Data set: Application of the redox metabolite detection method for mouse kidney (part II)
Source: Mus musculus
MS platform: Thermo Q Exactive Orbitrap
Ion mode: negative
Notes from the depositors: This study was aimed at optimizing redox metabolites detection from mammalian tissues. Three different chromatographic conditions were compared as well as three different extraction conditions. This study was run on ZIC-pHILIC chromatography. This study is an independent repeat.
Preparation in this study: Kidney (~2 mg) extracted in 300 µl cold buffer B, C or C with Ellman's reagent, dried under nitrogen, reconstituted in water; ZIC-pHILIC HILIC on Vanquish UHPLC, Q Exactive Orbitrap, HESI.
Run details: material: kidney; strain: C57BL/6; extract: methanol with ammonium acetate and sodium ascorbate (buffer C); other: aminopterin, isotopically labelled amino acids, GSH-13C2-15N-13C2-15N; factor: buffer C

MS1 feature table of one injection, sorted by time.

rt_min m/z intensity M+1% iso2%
10.92 398.133 9.0e4 - -
10.92 224.083 7.7e4 - -
10.94 235.014 1.7e5 - -
10.94 366.088 9.5e4 - -
10.96 157.012 4.3e5 - -
10.96 179.049 4.1e5 - -
10.96 527.958 2.9e5 18 -
10.96 362.084 2.7e5 - -
10.96 129.092 2.6e5 - -
10.96 282.522 2.2e5 32 -
10.96 132.030 1.7e5 - -
10.96 195.992 1.6e5 - -
10.96 253.086 1.3e5 - -
10.96 138.038 1.1e5 - -
10.96 241.217 1.1e5 - -
10.96 685.011 1.0e5 - -
10.96 292.924 9.0e4 - -
10.96 595.140 8.7e4 - -
10.96 239.060 7.9e4 - -
10.96 314.980 7.4e4 - -
10.97 325.520 2.6e5 34 -
10.99 365.084 7.0e5 - -
10.99 306.940 3.5e5 - -
10.99 366.108 3.5e5 - -
10.99 402.995 3.1e5 - -
10.99 351.038 2.9e5 20 -
10.99 319.044 2.8e5 - -
10.99 587.031 1.4e5 - -
10.99 394.014 1.4e5 32 -
10.99 279.053 1.2e5 - -
10.99 244.962 1.1e5 - -
10.99 439.019 1.0e5 - -
10.99 227.072 7.9e4 - -
10.99 251.052 7.5e4 - -
11.01 518.136 8.0e4 - -
11.03 317.147 6.4e5 21 -
11.03 263.475 2.6e5 23 -
11.03 483.106 2.4e5 - -
11.03 652.049 2.3e5 - -
11.03 272.000 2.1e5 - -
11.03 309.040 1.6e5 - -
11.03 134.988 1.5e5 - -
11.03 145.051 1.3e5 - -
11.03 205.160 1.2e5 - -
11.03 251.104 1.2e5 - -
11.03 256.236 9.8e4 - -
11.03 423.061 8.1e4 - -
11.03 457.995 7.7e4 - -
11.03 311.118 7.7e4 - -
11.03 485.105 7.3e4 - -
11.06 240.547 5.1e5 - -
11.06 230.997 2.6e5 - -
11.06 164.057 1.5e5 - -
11.06 291.083 1.5e5 - -
11.06 249.150 1.4e5 20 -
11.06 391.033 1.3e5 - -
11.06 208.046 1.3e5 - -
11.06 189.052 1.0e5 - -
11.06 112.988 9.8e4 - -
11.08 484.097 1.4e5 - -
11.10 536.069 1.7e5 17 -
11.10 481.168 1.4e5 - -
11.10 274.105 1.1e5 - -
11.10 332.110 1.0e5 - -
11.10 254.989 1.0e5 - -
11.10 224.083 8.0e4 - -
11.10 241.545 7.9e4 - -
11.10 119.050 7.5e4 - -
11.12 570.074 3.9e5 16 -
11.13 177.546 5.5e5 22 -
11.13 454.076 4.1e5 22 -
11.13 460.028 2.9e5 15 -
11.13 335.074 2.5e5 - -
11.13 282.085 1.7e5 - -
11.13 180.067 1.0e5 - -
11.13 592.056 9.3e4 36 -
11.15 310.115 4.4e5 - -
11.15 307.152 1.2e5 - -
11.17 384.033 3.3e5 12 -
11.17 289.116 2.9e5 15 -
11.17 378.081 2.8e5 15 -
11.17 465.151 2.2e5 - -
11.17 181.024 1.2e5 - -
11.17 403.148 1.0e5 - -
11.19 620.023 1.5e5 - -
11.19 459.199 1.3e5 23 -
11.21 298.047 7.9e4 - -
11.23 310.008 2.1e5 26 -
11.24 269.091 8.4e4 - -
11.24 275.136 8.1e4 - -
11.24 404.028 7.7e4 - -
11.24 335.007 7.2e4 - -
11.28 115.076 5.3e5 - -
11.28 121.041 1.7e5 - -
11.28 239.997 1.6e5 30 -
11.28 206.031 1.5e5 - -
11.28 241.012 1.4e5 - -
11.28 239.004 9.0e4 - -
11.28 154.975 8.4e4 - -
11.28 655.087 7.8e4 16 -
